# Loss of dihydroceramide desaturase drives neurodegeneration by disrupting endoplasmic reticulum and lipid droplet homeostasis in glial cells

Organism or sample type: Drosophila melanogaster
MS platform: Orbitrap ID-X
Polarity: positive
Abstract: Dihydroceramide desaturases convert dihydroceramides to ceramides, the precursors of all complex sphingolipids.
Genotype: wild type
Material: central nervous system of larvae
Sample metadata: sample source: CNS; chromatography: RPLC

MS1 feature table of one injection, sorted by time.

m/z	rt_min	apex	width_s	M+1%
508.828	0.29	2.1e5	3	17
526.875	0.29	1.9e5	2	-
467.801	0.29	1.9e5	3	-
503.850	0.29	1.7e5	5	34
527.859	0.29	1.7e5	3	-
464.822	0.29	1.6e5	3	-
555.854	0.29	1.4e5	2	-
463.843	0.29	1.3e5	3	-
522.880	0.29	1.0e5	3	-
546.880	0.29	9.8e4	3	-
550.875	0.29	8.1e4	2	-
527.849	0.29	6.1e4	5	-
482.833	0.29	6.0e4	3	-
569.906	0.29	5.4e4	3	-
449.790	0.29	5.2e4	3	-
493.801	0.29	5.0e4	2	-
701.692	0.29	4.6e4	2	-
481.834	0.29	4.3e4	3	-
506.833	0.29	4.2e4	3	-
447.820	0.29	4.0e4	3	-
495.796	0.30	2.8e5	2	16
484.828	0.30	2.7e5	3	16
488.822	0.30	1.9e5	3	16
485.812	0.30	8.9e4	3	-
513.807	0.30	8.4e4	3	-
507.844	0.30	7.8e4	3	-
587.739	0.30	6.3e4	3	-
359.947	0.30	5.7e4	3	-
317.936	0.30	5.4e4	3	-
299.889	0.30	4.2e4	4	-
293.129	0.32	2.9e5	5	11
236.212	0.32	2.5e5	6	13
279.254	0.32	2.1e5	5	-
260.152	0.32	7.9e4	2	-
291.114	0.32	4.2e4	2	-
270.173	0.32	4.0e4	2	-
708.512	0.32	3.8e4	2	-
280.238	0.32	3.8e4	6	-
531.408	0.36	7.0e4	3	-
726.845	0.38	3.1e5	51	5
